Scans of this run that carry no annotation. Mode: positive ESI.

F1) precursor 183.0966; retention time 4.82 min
97.955 [81]
126.943 [91]
130.963 [46]
147.095 [100]
159.973 [86]
165.009 [74]

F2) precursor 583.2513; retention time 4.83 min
227.131 [1]
267.169 [1]
269.135 [15]
270.135 [2]
291.122 [3]
334.867 [1]
335.143 [2]
335.218 [21]
336.194 [2]
336.223 [5]
336.986 [2]
337.103 [100]
337.202 [2]
337.234 [6]
338.106 [20]
338.235 [1]
339.077 [1]
339.111 [3]
411.189 [1]
580.360 [2]
581.255 [1]
581.301 [1]
581.343 [2]

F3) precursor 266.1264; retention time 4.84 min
141.082 [37]
154.000 [64]
160.998 [33]
163.075 [55]
167.107 [47]
173.075 [57]
173.096 [37]
182.027 [29]
191.094 [45]
208.992 [80]
209.999 [52]
210.046 [61]
211.145 [40]
219.060 [29]
229.112 [54]
237.062 [37]
238.016 [52]
238.097 [41]
240.074 [41]
247.018 [39]
247.041 [48]
247.132 [40]
247.196 [30]
247.245 [53]
248.167 [33]
249.141 [100]
249.198 [62]
250.130 [31]
250.200 [45]

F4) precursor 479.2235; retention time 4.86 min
127.111 [3]
143.088 [3]
163.079 [5]
179.106 [6]
183.099 [4]
185.098 [4]
208.068 [4]
212.923 [3]
219.178 [4]
228.127 [3]
233.013 [4]
233.080 [100]
234.086 [18]
235.062 [3]
235.129 [5]
245.142 [4]
249.164 [4]
259.115 [3]
261.043 [3]
261.085 [4]
261.102 [6]
268.152 [7]
269.134 [18]
270.145 [7]
284.073 [3]
290.186 [3]
298.163 [4]
337.089 [3]
353.205 [4]
437.110 [3]
440.328 [4]
443.306 [3]
476.276 [3]
477.161 [4]
477.242 [4]
477.316 [10]

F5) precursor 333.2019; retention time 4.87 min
93.069 [8]
95.082 [6]
107.089 [7]
121.103 [5]
149.060 [48]
150.064 [8]
151.053 [6]
155.104 [7]
161.135 [5]
163.070 [4]
175.098 [6]
195.099 [5]
203.122 [5]
209.155 [5]
216.028 [6]
218.150 [5]
223.091 [14]
231.135 [4]
233.079 [6]
236.102 [8]
249.113 [6]
251.229 [6]
273.110 [8]
273.194 [4]
279.217 [8]
295.219 [5]
297.236 [5]
308.983 [7]
311.068 [5]
315.121 [4]
316.115 [5]
317.218 [5]
322.130 [4]
331.178 [15]
331.222 [8]
333.201 [100]

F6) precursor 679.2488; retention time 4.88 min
96.084 [2]
99.017 [3]
223.085 [2]
235.017 [3]
259.077 [2]
289.065 [3]
303.081 [3]
315.092 [3]
333.194 [3]
335.223 [9]
336.229 [3]
337.103 [50]
337.191 [3]
338.112 [11]
349.144 [3]
350.205 [2]
353.214 [2]
363.182 [3]
364.174 [2]
364.235 [3]
365.012 [3]
365.134 [100]
365.202 [3]
366.045 [2]
366.139 [28]
366.237 [3]
367.147 [6]
383.211 [3]
433.221 [3]
434.251 [2]
483.189 [2]
552.082 [2]
620.289 [3]
677.284 [5]
677.349 [3]
677.396 [3]

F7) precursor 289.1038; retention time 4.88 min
107.076 [12]
125.096 [12]
167.132 [11]
173.093 [14]
201.155 [6]
207.078 [11]
232.091 [7]
235.166 [11]
249.171 [10]
252.169 [4]
255.147 [8]
265.054 [6]
269.156 [14]
269.211 [10]
283.160 [4]
286.067 [6]
289.108 [100]

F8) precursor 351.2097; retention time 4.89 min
123.044 [9]
159.106 [7]
169.049 [6]
178.987 [6]
180.107 [5]
189.123 [12]
195.094 [4]
211.091 [7]
217.194 [11]
219.120 [5]
223.079 [8]
223.097 [12]
231.167 [10]
235.136 [8]
247.176 [7]
257.077 [14]
261.132 [3]
279.115 [8]
289.196 [9]
290.217 [6]
291.202 [6]
307.695 [3]
311.031 [5]
314.182 [4]
315.205 [7]
316.191 [12]
332.232 [8]
333.205 [6]
333.307 [15]
334.249 [7]
349.200 [33]
351.207 [100]

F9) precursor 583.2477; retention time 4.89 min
75.039 [7]
95.049 [9]
137.098 [10]
177.052 [8]
181.112 [7]
193.116 [10]
210.106 [10]
235.132 [7]
235.175 [7]
243.143 [10]
261.103 [9]
267.148 [7]
269.136 [12]
277.140 [11]
279.218 [7]
282.125 [7]
302.077 [7]
310.125 [7]
321.125 [7]
335.221 [9]
336.151 [8]
337.078 [46]
337.110 [100]
338.094 [32]
347.238 [7]
366.145 [7]
367.172 [11]
371.120 [7]
398.209 [8]
403.217 [9]
423.206 [7]
488.135 [10]
520.204 [8]
566.326 [8]
580.329 [14]
581.340 [25]

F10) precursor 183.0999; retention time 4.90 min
88.915 [13]
95.046 [17]
97.946 [24]
97.973 [17]
113.029 [15]
123.047 [7]
137.094 [16]
159.970 [48]
165.094 [15]
166.088 [14]
183.099 [100]

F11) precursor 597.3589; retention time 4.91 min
125.099 [10]
163.083 [10]
181.119 [7]
222.990 [10]
229.139 [8]
233.083 [10]
261.100 [13]
267.086 [7]
279.110 [7]
280.193 [7]
281.129 [6]
289.099 [11]
293.149 [8]
303.145 [7]
317.174 [8]
319.180 [7]
325.120 [7]
329.188 [7]
338.102 [7]
353.222 [10]
361.241 [7]
365.143 [12]
366.134 [9]
371.193 [7]
393.198 [7]
394.215 [8]
413.219 [7]
417.174 [8]
463.306 [8]
472.975 [8]
550.363 [7]
555.236 [8]
594.339 [14]
595.328 [25]
595.398 [9]
597.352 [100]

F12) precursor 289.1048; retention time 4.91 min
101.024 [11]
105.034 [10]
139.041 [11]
169.085 [14]
174.065 [10]
175.019 [11]
177.125 [9]
193.122 [10]
196.114 [11]
213.164 [7]
215.020 [9]
219.075 [9]
239.058 [10]
242.218 [8]
251.025 [10]
253.160 [9]
256.174 [11]
265.049 [9]
271.098 [5]
271.137 [9]
271.209 [13]
273.095 [9]
287.269 [8]
289.103 [100]

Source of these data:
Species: Homo sapiens
Instrument: maXis
This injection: treatment: decomposition of donor body outdoors; clinical group: deceased; material: skin swab; method: reverse phase C18, positive ESI, maXis II; extract: 80% methanol
Data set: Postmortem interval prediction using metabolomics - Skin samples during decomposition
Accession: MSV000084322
